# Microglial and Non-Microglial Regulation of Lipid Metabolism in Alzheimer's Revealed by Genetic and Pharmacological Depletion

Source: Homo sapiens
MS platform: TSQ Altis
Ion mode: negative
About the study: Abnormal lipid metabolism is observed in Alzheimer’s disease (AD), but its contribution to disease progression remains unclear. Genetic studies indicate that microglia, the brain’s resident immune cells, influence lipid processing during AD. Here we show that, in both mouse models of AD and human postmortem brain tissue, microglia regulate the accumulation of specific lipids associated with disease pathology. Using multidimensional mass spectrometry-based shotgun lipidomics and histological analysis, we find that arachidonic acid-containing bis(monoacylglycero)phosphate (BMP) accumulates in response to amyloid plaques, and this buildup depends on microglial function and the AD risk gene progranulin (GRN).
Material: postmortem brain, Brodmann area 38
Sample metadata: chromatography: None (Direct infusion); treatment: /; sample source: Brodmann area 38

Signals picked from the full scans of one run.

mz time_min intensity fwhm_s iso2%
675.8 0.15 6.5e4 6 -
680.7 0.15 6.5e4 7 -
642.4 0.15 6.0e4 5 -
617.7 0.15 5.7e4 9 -
698.3 0.15 5.4e4 12 -
870.1 0.15 5.3e4 5 -
882.1 0.15 4.5e4 7 -
696.8 0.15 4.5e4 6 -
801.9 0.15 4.4e4 6 -
887.3 0.15 4.4e4 7 -
625.4 0.15 3.7e4 6 -
934.2 0.15 3.5e4 7 -
976.5 0.15 3.4e4 5 -
981.6 0.15 2.5e4 13 -
911.3 0.15 2.4e4 7 -
637.6 0.16 7.3e4 18 -
809.7 0.16 6.9e4 5 -
607.6 0.16 6.5e4 23 -
681.7 0.16 6.3e4 6 -
638.9 0.16 5.9e4 7 -
781.9 0.16 5.8e4 9 -
867.3 0.16 5.4e4 5 -
685.8 0.16 5.3e4 4 -
842.3 0.16 5.2e4 5 -
632.5 0.16 5.1e4 4 -
981.1 0.16 5.0e4 14 -
736.8 0.16 5.0e4 13 -
907.7 0.16 4.7e4 4 -
631.4 0.16 4.7e4 6 -
959.1 0.16 4.6e4 4 -
719.7 0.16 4.6e4 6 -
859.7 0.16 4.5e4 7 -
804.0 0.16 4.5e4 6 -
984.2 0.16 4.0e4 18 -
948.6 0.16 3.9e4 3 -
918.2 0.16 3.7e4 8 -
994.5 0.16 3.6e4 8 -
963.4 0.16 3.6e4 7 -
658.2 0.17 8.7e4 7 -
641.8 0.17 6.6e4 10 -
704.9 0.17 6.5e4 6 -
922.7 0.17 6.2e4 9 -
643.8 0.17 6.1e4 3 -
695.3 0.17 5.7e4 6 -
825.7 0.17 5.6e4 6 -
630.9 0.17 5.0e4 14 -
707.4 0.17 4.9e4 6 -
689.3 0.17 4.4e4 10 -
929.5 0.17 3.5e4 6 -
989.5 0.17 3.4e4 18 -
978.6 0.17 3.2e4 3 -
600.4 0.19 1.0e5 9 -
616.4 0.19 7.2e4 22 -
750.9 0.19 7.2e4 3 -
684.5 0.19 6.7e4 7 -
801.4 0.19 6.4e4 12 -
760.8 0.19 5.9e4 10 -
634.7 0.19 5.9e4 11 -
781.4 0.19 5.8e4 10 -
621.1 0.19 5.8e4 6 -
769.8 0.19 5.7e4 9 -
655.5 0.19 5.6e4 17 -
941.0 0.19 5.5e4 4 -
627.9 0.19 5.0e4 7 -
657.3 0.19 5.0e4 7 -
652.1 0.19 4.9e4 21 -
875.7 0.19 4.8e4 10 -
931.2 0.19 4.8e4 2 -
940.4 0.19 4.2e4 6 -
691.2 0.19 4.1e4 9 -
950.6 0.19 2.6e4 14 -
603.0 0.20 1.1e5 6 -
631.8 0.20 7.4e4 9 -
761.9 0.20 6.8e4 11 -
723.1 0.20 6.3e4 9 -
792.0 0.20 6.0e4 7 -
647.9 0.20 5.9e4 14 -
803.2 0.20 5.7e4 4 -
722.0 0.20 5.7e4 6 -
829.9 0.20 5.5e4 10 -
741.8 0.20 5.1e4 10 -
624.2 0.20 5.0e4 7 -
880.3 0.20 4.8e4 6 -
973.3 0.20 4.5e4 4 -
938.5 0.20 4.5e4 6 -
636.4 0.20 4.3e4 10 -
970.2 0.20 4.1e4 7 -
965.4 0.20 3.9e4 31 -
674.9 0.21 6.8e4 13 -
639.9 0.21 6.1e4 16 -
819.1 0.21 6.0e4 11 -
646.1 0.21 5.8e4 6 -
824.2 0.21 5.8e4 7 -
758.0 0.21 5.5e4 8 -
899.6 0.21 5.1e4 6 -
977.1 0.21 4.8e4 13 -
967.2 0.21 4.8e4 6 -
622.3 0.21 4.6e4 9 -
954.0 0.21 4.2e4 6 -
679.4 0.23 8.1e4 14 -
661.5 0.23 6.4e4 14 -
934.6 0.23 5.9e4 13 -
920.7 0.23 4.9e4 14 -
949.1 0.23 4.5e4 10 -
878.1 0.23 4.5e4 8 -
895.0 0.23 4.5e4 6 -
901.3 0.23 4.3e4 8 -
937.8 0.23 4.3e4 17 -
902.4 0.23 4.1e4 4 -
617.2 0.24 8.1e4 20 -
647.0 0.24 8.0e4 10 -
822.1 0.24 7.2e4 9 -
697.2 0.24 7.1e4 24 -
632.9 0.24 7.0e4 6 -
608.8 0.24 7.0e4 12 -
861.1 0.24 6.6e4 13 -
648.6 0.24 6.5e4 17 -
670.8 0.24 6.5e4 21 -
868.6 0.24 6.5e4 31 -
759.0 0.24 6.4e4 14 -
739.9 0.24 6.4e4 11 -
625.8 0.24 6.0e4 10 -
862.0 0.24 6.0e4 5 -
640.9 0.24 5.8e4 13 -
695.8 0.24 5.7e4 14 -
811.9 0.24 5.6e4 10 -
936.3 0.24 5.1e4 17 -
995.5 0.24 4.5e4 11 -
644.8 0.25 8.3e4 13 -
799.1 0.25 8.1e4 9 -
746.4 0.25 7.6e4 10 -
620.9 0.25 7.5e4 9 -
662.1 0.25 7.4e4 34 -
962.8 0.25 7.3e4 5 -
846.9 0.25 7.3e4 10 -
627.2 0.25 7.3e4 10 -
775.3 0.25 7.1e4 12 -
635.1 0.25 7.1e4 17 -
720.3 0.25 6.6e4 9 -
699.2 0.25 6.6e4 6 -
964.6 0.25 6.4e4 7 -
815.2 0.25 6.2e4 14 -
918.8 0.25 6.0e4 23 -
719.2 0.25 6.0e4 5 -
677.0 0.25 5.6e4 6 -
946.9 0.25 5.5e4 6 -
804.5 0.25 5.4e4 6 -
879.5 0.25 5.4e4 35 -
869.1 0.25 5.2e4 7 -
860.0 0.25 4.4e4 7 -
988.1 0.25 4.3e4 13 -
992.2 0.25 4.1e4 15 -
768.9 0.27 1.2e5 4 -
815.6 0.27 9.3e4 8 -
659.6 0.27 8.8e4 13 -
956.1 0.27 6.6e4 4 -
602.2 0.27 6.4e4 5 -
928.4 0.27 6.0e4 13 -
608.0 0.27 6.0e4 10 -
636.9 0.27 5.8e4 18 -
970.7 0.27 5.6e4 9 -
826.2 0.27 5.4e4 8 -
671.8 0.27 5.4e4 14 -
943.2 0.27 5.1e4 9 -
927.0 0.27 4.8e4 14 -
975.0 0.27 4.8e4 7 -
931.5 0.27 4.7e4 9 -
966.8 0.27 4.0e4 14 -
997.5 0.27 3.9e4 16 -
987.6 0.27 3.9e4 10 -
980.1 0.27 3.8e4 18 -
948.2 0.27 3.2e4 10 -
984.9 0.27 3.0e4 13 -
847.4 0.28 9.1e4 12 -
662.9 0.28 9.1e4 9 -
656.7 0.28 9.1e4 11 -
708.9 0.28 8.5e4 10 -
920.9 0.28 8.1e4 10 -
855.3 0.28 8.0e4 7 -
891.6 0.28 7.9e4 20 -
635.5 0.28 7.9e4 18 -
626.4 0.28 7.5e4 10 -
640.4 0.28 7.4e4 6 -
830.7 0.28 7.2e4 17 -
682.0 0.28 7.1e4 13 -
829.0 0.28 7.1e4 6 -
614.7 0.28 6.8e4 9 -
606.7 0.28 6.6e4 8 -
872.2 0.28 6.3e4 9 -
639.3 0.28 6.3e4 28 -
877.6 0.28 6.1e4 10 -
914.9 0.28 6.0e4 7 -
615.8 0.28 5.8e4 14 -
895.8 0.28 5.5e4 13 -
939.1 0.28 5.3e4 24 -
925.2 0.28 5.1e4 10 -
852.0 0.28 5.1e4 6 -
665.9 0.28 5.1e4 13 -
926.5 0.28 5.0e4 16 -
893.6 0.28 4.7e4 11 -
